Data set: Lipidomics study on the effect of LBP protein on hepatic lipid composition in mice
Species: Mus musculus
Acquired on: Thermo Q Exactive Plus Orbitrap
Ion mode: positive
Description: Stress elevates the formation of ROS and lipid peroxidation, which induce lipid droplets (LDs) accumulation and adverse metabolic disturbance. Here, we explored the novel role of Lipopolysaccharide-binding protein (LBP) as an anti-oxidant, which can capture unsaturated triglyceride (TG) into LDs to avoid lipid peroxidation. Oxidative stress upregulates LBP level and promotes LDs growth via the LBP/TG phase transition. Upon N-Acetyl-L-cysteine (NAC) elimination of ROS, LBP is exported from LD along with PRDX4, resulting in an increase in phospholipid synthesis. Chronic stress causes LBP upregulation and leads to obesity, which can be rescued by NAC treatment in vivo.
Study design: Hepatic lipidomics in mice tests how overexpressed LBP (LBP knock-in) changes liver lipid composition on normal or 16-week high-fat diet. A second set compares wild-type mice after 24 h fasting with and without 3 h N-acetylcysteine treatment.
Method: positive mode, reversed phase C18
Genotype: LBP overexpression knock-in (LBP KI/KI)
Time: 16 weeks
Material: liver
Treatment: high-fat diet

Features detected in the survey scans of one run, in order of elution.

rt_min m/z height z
18.10 918.850 2.7e5 1
18.10 438.381 2.6e5 -
18.10 366.200 2.6e5 -
18.10 570.460 2.5e5 -
18.10 478.391 2.0e5 -
18.10 864.805 1.9e5 -
18.10 871.769 1.9e5 -
18.10 614.487 1.8e5 -
18.10 540.449 1.6e5 -
18.10 600.472 1.1e5 -
18.10 370.333 1.1e5 -
18.10 688.595 1.1e5 -
18.10 584.528 1.0e5 -
18.10 213.204 9.8e4 -
18.10 260.151 8.6e4 -
18.10 380.339 8.0e4 -
18.10 702.541 8.0e4 -
18.10 300.218 7.7e4 -
18.10 476.309 7.5e4 -
18.10 654.571 7.5e4 -
18.10 379.015 7.1e4 -
18.10 681.489 6.7e4 -
18.13 764.578 7.6e5 1
18.13 750.562 4.1e5 1
18.13 512.418 2.0e5 -
18.13 496.423 1.9e5 -
18.13 301.546 1.9e5 -
18.13 239.202 1.2e5 -
18.13 220.040 1.0e5 -
18.13 427.380 8.7e4 -
18.13 372.312 8.6e4 -
18.13 488.361 8.5e4 -
18.13 283.176 7.8e4 -
18.13 560.418 7.0e4 -
18.13 216.160 6.8e4 -
18.13 237.113 6.0e4 -
18.15 990.948 5.0e5 1
18.15 261.133 8.7e4 -
18.17 964.931 1.1e6 1
18.17 369.353 4.7e5 -
18.17 219.212 1.2e5 -
18.17 642.570 8.0e4 -
18.17 432.334 7.8e4 -
18.17 321.243 7.8e4 -
18.17 385.349 7.7e4 -
18.17 425.366 6.5e4 -
18.19 890.894 2.0e5 1
18.19 295.155 7.2e4 -
18.19 647.463 6.6e4 -
18.22 367.249 7.2e4 -
18.22 503.416 6.4e4 -
18.22 213.186 6.3e4 -
18.24 492.407 1.5e5 -
18.24 258.208 6.6e4 -
18.26 571.464 8.2e4 -
18.26 254.249 7.8e4 -
18.26 227.165 7.3e4 -
18.26 281.139 6.7e4 -
18.29 1097.028 6.8e5 1
18.29 1071.011 5.8e5 1
18.29 1123.042 2.9e5 1
18.29 1044.996 2.3e5 -
18.29 419.317 2.2e5 -
18.29 922.791 9.3e4 -
18.29 302.307 8.6e4 -
18.29 214.181 7.3e4 -
18.29 316.250 7.3e4 -
18.29 230.148 6.6e4 -
18.29 547.406 6.1e4 -
18.33 500.397 8.9e4 -
18.33 469.355 8.0e4 -
18.33 216.069 7.2e4 -
18.33 760.225 6.7e4 -
18.33 223.207 6.6e4 -
18.33 427.308 6.1e4 -
18.36 247.170 8.1e4 -
18.36 588.477 7.3e4 -
18.36 312.263 7.2e4 -
18.38 275.279 8.3e4 -
18.38 371.317 7.4e4 -
18.38 369.301 6.8e4 -
18.38 311.186 6.1e4 -
18.40 207.103 7.6e4 -
18.40 232.062 6.7e4 -
18.43 1125.058 1.5e6 1
18.43 1073.026 8.9e5 -
18.43 1103.997 5.2e5 1
18.43 1066.959 4.3e5 1
18.43 1152.069 2.4e5 -
18.43 584.476 1.2e5 -
18.43 647.462 1.1e5 -
18.43 611.548 9.1e4 -
18.43 636.560 6.5e4 -
18.45 338.343 1.9e5 -
18.45 221.191 9.3e4 -
18.45 204.124 6.7e4 -
18.47 282.280 7.5e5 -
18.47 342.265 6.8e4 -
18.50 1113.058 2.5e5 1
18.50 374.292 6.9e4 -
18.50 868.827 6.9e4 -
18.52 391.286 7.9e5 -
18.52 229.181 6.7e4 -
18.52 260.187 6.2e4 -
18.52 305.176 5.9e4 -
18.54 283.284 1.5e5 -
18.54 265.005 1.1e5 -
18.54 257.212 8.9e4 -
18.54 293.249 8.5e4 -
18.54 219.175 7.0e4 -
18.54 657.589 6.4e4 -
18.54 237.113 6.0e4 -
18.54 215.165 5.9e4 -
18.57 1153.089 6.5e5 -
18.57 1132.029 4.2e5 -
18.57 355.342 6.8e4 -
18.59 367.249 8.3e4 -
18.59 233.155 7.9e4 -
18.59 250.989 6.0e4 -
18.59 234.135 6.0e4 -
18.61 257.268 1.0e5 -
18.64 614.574 2.2e5 -
18.64 302.307 9.7e4 -
18.64 293.176 7.5e4 -
18.66 331.162 5.2e5 -
18.66 838.790 2.1e5 -
18.66 249.222 1.0e5 -
18.66 251.129 6.9e4 -
18.66 272.260 6.8e4 -
18.68 447.350 9.0e4 -
18.68 300.291 7.5e4 -
18.68 208.134 6.7e4 -
18.68 359.317 6.4e4 -
18.68 1007.656 6.2e4 -
18.71 1155.105 7.6e5 1
18.71 1160.061 2.3e5 -
18.71 282.252 8.7e4 -
18.71 530.408 8.3e4 -
18.71 914.825 7.3e4 -
18.71 273.207 6.8e4 -
18.73 239.226 3.8e5 -
18.73 380.216 3.7e5 1
18.73 455.390 2.9e5 1
18.73 469.407 2.4e5 -
18.73 865.803 2.3e5 -
18.73 468.392 2.1e5 -
18.73 344.229 1.2e5 -
18.73 572.491 1.2e5 -
18.73 527.437 1.0e5 -
18.73 571.464 8.8e4 -
18.73 246.244 8.6e4 -
18.73 261.132 8.3e4 -
18.73 674.579 7.3e4 -
18.73 588.478 6.9e4 -
18.73 380.339 6.8e4 -
18.73 321.243 6.7e4 -
18.73 439.215 6.3e4 -
18.75 317.146 5.5e5 -
18.75 332.165 8.6e4 -
18.75 642.570 8.3e4 -
18.75 207.175 8.0e4 -
18.75 420.991 7.5e4 -
18.75 211.170 7.3e4 -
18.75 205.087 7.2e4 -
18.75 205.196 6.1e4 -
18.77 249.150 8.4e4 -
18.77 299.187 8.0e4 -
18.77 385.349 6.9e4 -
18.80 329.270 1.2e5 -
18.80 654.570 7.9e4 -
18.80 313.202 7.7e4 -
18.80 458.350 6.3e4 -
18.80 287.186 6.2e4 -
18.82 399.328 1.7e5 -
18.82 228.197 1.1e5 -
18.82 264.197 9.5e4 -
18.82 462.345 7.4e4 -
18.82 518.371 7.0e4 -
18.82 211.097 6.9e4 -
18.82 312.263 6.7e4 -
18.84 1183.136 3.7e5 1
18.84 330.302 1.5e5 -
18.84 455.339 6.6e4 -
18.87 280.265 1.8e5 -
18.87 680.484 1.8e5 -
18.87 270.044 9.4e4 -
18.87 427.380 8.1e4 -
18.87 505.395 7.6e4 -
18.87 843.745 7.4e4 -
18.87 235.134 6.7e4 -
18.87 760.225 6.4e4 -
18.87 325.275 6.3e4 -
18.89 225.222 1.3e5 -
18.89 856.818 1.1e5 -
18.89 213.204 1.0e5 -
18.89 915.717 1.0e5 -
18.89 294.125 9.7e4 -
18.89 852.901 9.6e4 -
18.89 213.449 9.5e4 -
18.89 280.164 8.4e4 -
